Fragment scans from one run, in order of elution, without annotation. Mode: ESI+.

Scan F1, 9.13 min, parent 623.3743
MAJOR, over 50% | 421.2525, 623.3739
MODERATE, 15 to 50% | 101.0626, 142.1014, 226.8559, 239.0936, 242.1138, 260.1301, 263.1248, 280.1559, 298.1625, 300.8062, 306.1346, 312.1931, 322.1595, 511.2560, 620.4106, 621.3574
MINOR, up to 15% | 266.1765, 294.1734, 305.1800, 336.1992

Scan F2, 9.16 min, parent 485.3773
MAJOR, over 50% | 485.3785
MODERATE, 15 to 50% | 483.3773
MINOR, up to 15% | 122.0349, 124.0835, 130.9884, 182.9221, 183.1131, 219.1141, 226.1227, 242.2837, 249.1829, 257.1567, 267.1144, 281.1344, 287.2334, 306.1772, 309.1620, 310.1765, 391.7184, 407.2091, 419.9393, 480.9111

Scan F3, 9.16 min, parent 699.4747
MAJOR, over 50% | 699.4700
MODERATE, 15 to 50% | 117.0893, 159.1383, 175.1285, 186.1260, 187.1296, 244.1612, 323.0978, 334.1665, 352.1718, 365.2385, 399.1996, 449.3439, 476.3359, 510.3473, 638.4291, 697.4739
MINOR, up to 15% | 177.1185, 194.0562, 206.1409, 447.2867, 559.7942

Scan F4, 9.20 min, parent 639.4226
MAJOR, over 50% | 219.1719, 636.4017, 639.4215
MODERATE, 15 to 50% | 203.1297, 219.1993, 220.1786, 311.2982, 419.2027, 524.2534, 554.4057, 576.3938, 577.3394, 583.3658, 637.3969
MINOR, up to 15% | 163.1127, 173.1227, 261.1893, 278.8959, 369.3191, 463.2981, 525.6444, 528.3232

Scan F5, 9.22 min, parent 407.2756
MAJOR, over 50% | 183.0243, 295.1501, 407.2739
MODERATE, 15 to 50% | 197.8017, 296.1512
MINOR, up to 15% | 95.0922, 137.0312, 142.9986, 160.0928, 171.1765, 184.0317, 203.0928, 265.1591, 279.1349, 285.2899, 295.1889, 297.1523, 330.8732, 331.0106, 346.3050, 376.3086, 405.2557

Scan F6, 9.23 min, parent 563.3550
MAJOR, over 50% | 563.3566
MODERATE, 15 to 50% | 560.3827, 561.3949
MINOR, up to 15% | 121.0247, 126.9028, 223.0989, 234.1887, 237.0747, 240.0889, 267.1926, 279.0851, 306.2783, 318.0226, 319.0906, 348.2017, 354.2522, 404.1064, 448.2523, 451.2278, 453.2289, 503.3168, 561.3292

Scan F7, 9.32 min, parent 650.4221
MAJOR, over 50% | 568.4139, 590.4006, 591.4119, 650.4217
MODERATE, 15 to 50% | 284.1447, 438.2737, 456.2963, 478.2806, 569.4307, 592.3965, 648.4368
MINOR, up to 15% | 201.0893, 207.0642, 282.1758, 344.1651, 363.2586, 396.2728, 479.2728, 509.4055, 538.3018, 647.4332, 647.5363

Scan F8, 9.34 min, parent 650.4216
MAJOR, over 50% | 568.4188, 569.4235, 590.4009, 650.4233
MODERATE, 15 to 50% | 182.0782, 284.1423, 304.1558, 324.1103, 326.1584, 396.2752, 456.2927, 479.2788, 591.4061, 592.4056
MINOR, up to 15% | 65.0664, 261.0930, 282.1790, 338.1011, 457.2961, 458.2970, 647.4154, 648.4136

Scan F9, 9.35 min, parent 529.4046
MAJOR, over 50% | 185.0816, 529.4080
MODERATE, 15 to 50% | 151.0365, 165.0531, 167.0676, 211.0598
MINOR, up to 15% | 100.0699, 118.8954, 121.0663, 139.1061, 139.8169, 172.1146, 175.0375, 177.1161, 183.0596, 238.9507, 268.2629, 282.1824, 357.1578, 372.1709, 418.4624, 527.1543

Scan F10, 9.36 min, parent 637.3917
MAJOR, over 50% | 211.0964, 637.3909
MODERATE, 15 to 50% | 212.0979, 251.0891, 271.1179, 292.1508, 525.2656, 577.3815, 635.3745
MINOR, up to 15% | 121.0991, 149.1102, 193.0976, 252.0932, 272.1285, 353.1190, 363.2795, 465.2455, 521.2964, 526.2670, 554.4085, 575.3630, 576.3823

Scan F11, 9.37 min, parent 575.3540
MAJOR, over 50% | 573.4260, 575.3528
MODERATE, 15 to 50% | 351.1070, 409.8655, 460.2555, 461.2956, 463.2253, 464.2325, 572.3852
MINOR, up to 15% | 148.1698, 163.1127, 168.0777, 176.0699, 200.9511, 224.0958, 239.1535, 242.2902, 286.1735, 331.1772, 352.1040, 405.2143, 463.0629

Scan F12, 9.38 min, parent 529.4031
MAJOR, over 50% | 185.0803
MODERATE, 15 to 50% | 139.0747, 167.0684, 211.0562, 529.4058
MINOR, up to 15% | 89.0577, 95.0922, 105.0705, 141.0725, 184.8876, 186.0872, 197.0141, 203.1099, 216.1115, 227.0925, 255.1557, 265.8978, 283.2738, 309.2533, 335.2183, 371.1476, 527.3310

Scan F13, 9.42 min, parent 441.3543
MAJOR, over 50% | 441.3542
MINOR, up to 15% | 61.9318, 83.0886, 123.0407, 130.0620, 146.1922, 147.1167, 167.0352, 169.8091, 190.8822, 198.1207, 210.0959, 218.1415, 220.1338, 265.1787, 270.2364, 278.0733, 305.1975, 328.1863, 329.1942, 366.2199, 395.3154

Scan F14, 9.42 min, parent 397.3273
MAJOR, over 50% | 397.3286
MINOR, up to 15% | 105.0664, 107.0852, 107.9633, 144.9929, 153.1276, 168.9734, 189.0055, 235.2408, 239.9597, 266.1216, 285.9718, 293.9639, 296.2998, 299.1949, 311.2948, 312.2955, 324.0995, 347.3307, 351.3658, 357.1466, 384.1077

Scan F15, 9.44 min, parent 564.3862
MAJOR, over 50% | 258.1323, 370.2577, 504.3630, 564.3844
MODERATE, 15 to 50% | 240.1236, 259.1335, 260.1366, 322.1983, 392.2405, 452.2577, 453.2586, 482.3804, 505.3700
MINOR, up to 15% | 128.0749, 156.0656, 195.9858, 197.0755, 219.9037, 348.2450, 393.2455, 483.3834, 506.3655

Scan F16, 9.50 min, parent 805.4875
MAJOR, over 50% | 415.1731, 471.2376, 527.3010
MODERATE, 15 to 50% | 163.1133, 219.1744, 416.1742, 472.2413, 528.3012, 563.2282, 564.2515, 581.2297, 582.2435, 731.4196, 745.4592, 803.4677, 805.4899
MINOR, up to 15% | 205.1161, 378.1941, 637.3077, 675.2488, 675.3488, 802.4664

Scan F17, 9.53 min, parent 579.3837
MAJOR, over 50% | 465.2440, 577.3678, 579.3832
MODERATE, 15 to 50% | 449.2535, 466.2542, 467.2653, 468.2665, 577.4521
MINOR, up to 15% | 137.0941, 151.1537, 210.1477, 282.2747, 283.0913, 296.1595, 305.1731, 353.1286, 355.1345, 415.2559, 446.2423, 518.3751, 562.5638, 577.4921

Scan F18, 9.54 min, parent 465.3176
MAJOR, over 50% | 465.3182
MODERATE, 15 to 50% | 353.1927, 463.3051, 463.3476
MINOR, up to 15% | 137.0591, 141.0555, 142.0596, 157.0492, 165.1911, 183.0596, 185.0526, 207.0270, 238.0604, 252.1575, 293.7969, 308.6768, 327.2134, 351.1796, 352.1732, 355.0833, 357.1841, 429.4318

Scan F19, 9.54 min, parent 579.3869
MAJOR, over 50% | 577.3704, 579.3865
MODERATE, 15 to 50% | 467.2695, 577.4653
MINOR, up to 15% | 80.9499, 180.0969, 181.1522, 192.0788, 269.0091, 283.2687, 296.9469, 320.2246, 353.1170, 392.1755, 407.2017, 411.2310, 465.2492, 465.3263, 466.2296, 529.2880, 560.2419, 576.3928

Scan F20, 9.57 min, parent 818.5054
MAJOR, over 50% | 818.5003
MINOR, up to 15% | 157.0804, 292.9150, 332.1740, 337.1157, 344.1850, 350.1953, 431.2627, 453.2234, 563.3727, 568.3378, 569.3171, 577.5152, 587.3251, 617.5168, 685.4525, 756.4630, 757.5074, 758.4851, 762.4375, 774.1409, 816.0605

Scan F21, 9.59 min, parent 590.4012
MAJOR, over 50% | 590.4011
MODERATE, 15 to 50% | 366.1537, 478.2768, 479.2751
MINOR, up to 15% | 123.1157, 132.1023, 177.0878, 278.1692, 286.0022, 309.1955, 309.3373, 311.2899, 321.1503, 346.7961, 348.1798, 391.2768, 452.3035, 453.1029, 478.3564, 533.3710, 534.3273, 588.5624

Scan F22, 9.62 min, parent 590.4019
MAJOR, over 50% | 590.4021
MODERATE, 15 to 50% | 177.0888, 193.1186, 234.1477, 309.1986, 310.3106, 478.2738, 479.2775
MINOR, up to 15% | 162.0433, 209.1578, 223.1141, 237.1400, 245.1270, 295.0968, 310.1978, 317.2083, 320.1472, 367.1528, 391.2709, 414.2361, 548.2802, 587.5571

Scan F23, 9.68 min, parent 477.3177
MAJOR, over 50% | 365.1917, 477.3165
MODERATE, 15 to 50% | 153.0545, 253.0663
MINOR, up to 15% | 113.1022, 123.1194, 125.0643, 127.0754, 189.1667, 193.1326, 251.0483, 293.1745, 298.2534, 305.1697, 306.1831, 311.2977, 343.9637, 366.1955, 367.1959, 417.2916, 419.3078, 475.2835

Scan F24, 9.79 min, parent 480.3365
MAJOR, over 50% | 125.0589, 135.0426, 153.0576, 155.0723, 171.0626, 367.2034, 368.2151, 413.2635, 478.3186, 480.3386
MODERATE, 15 to 50% | 106.0652, 121.1057, 149.0226, 162.1241, 173.0809, 190.1210, 236.1279, 254.1316, 274.1984, 301.0718, 335.2268, 419.3008

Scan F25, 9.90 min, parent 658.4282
MAJOR, over 50% | 658.4277
MODERATE, 15 to 50% | 246.1512, 292.1537, 543.3375, 598.4102, 600.4365, 655.4667, 656.4666
MINOR, up to 15% | 86.1091, 219.1411, 228.1377, 293.1567, 353.2005, 358.1693, 465.3218, 486.2860, 488.3153, 546.0387, 546.3133, 597.4572, 599.4356, 656.3682

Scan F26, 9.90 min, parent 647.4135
MAJOR, over 50% | 647.4146
MODERATE, 15 to 50% | 235.1336, 236.1358, 263.1277, 281.1381, 282.1411, 361.2081, 535.2943, 644.4111, 645.4388
MINOR, up to 15% | 190.1250, 191.1350, 200.1180, 235.9550, 245.1175, 295.1821, 415.2400, 475.2627, 584.4022, 586.3978, 587.3938, 589.3867

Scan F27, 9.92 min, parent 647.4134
MAJOR, over 50% | 647.4131
MODERATE, 15 to 50% | 235.1345, 281.1394, 587.3853
MINOR, up to 15% | 141.0821, 217.1240, 236.1353, 262.1425, 263.1289, 282.1389, 312.3268, 325.1921, 411.2997, 475.2710, 535.2816, 536.2927, 538.3325, 539.3376, 644.4024, 644.4545, 645.4409, 645.4912

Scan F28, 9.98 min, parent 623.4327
MAJOR, over 50% | 278.1379, 510.3050
MODERATE, 15 to 50% | 184.8875, 188.1395, 206.1557, 234.1464, 251.1419, 279.1367, 294.1685, 338.1587, 356.1702, 398.1777, 399.1862, 404.2903, 406.2899, 450.2840, 487.3669, 511.3026, 562.4074, 620.4140, 621.4084, 623.4290

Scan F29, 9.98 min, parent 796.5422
MAJOR, over 50% | 796.5446
MODERATE, 15 to 50% | 487.3456, 793.5031, 794.5022
MINOR, up to 15% | 132.1070, 139.0750, 139.1453, 200.0278, 286.0691, 301.3028, 405.2901, 427.0249, 477.3347, 505.3169, 551.3384, 608.3903, 621.3940, 663.4641, 721.1038, 737.4434, 744.8646, 764.7608

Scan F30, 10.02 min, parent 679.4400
MAJOR, over 50% | 677.4177, 679.4355
MODERATE, 15 to 50% | 239.0887, 477.3200, 577.4441
MINOR, up to 15% | 195.1023, 221.0751, 236.9023, 237.0727, 255.0910, 287.1638, 324.1924, 338.1600, 423.2857, 465.3276, 505.3213, 551.3182, 578.4573, 607.3785, 608.3873, 619.4193, 663.4470

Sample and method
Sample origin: Pseudomonas aeruginosa
Instrument: maXis
Preparation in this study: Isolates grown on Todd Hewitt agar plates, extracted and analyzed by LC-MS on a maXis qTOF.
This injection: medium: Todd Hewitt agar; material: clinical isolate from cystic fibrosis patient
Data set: CF Strains Todd Hewitt Agar
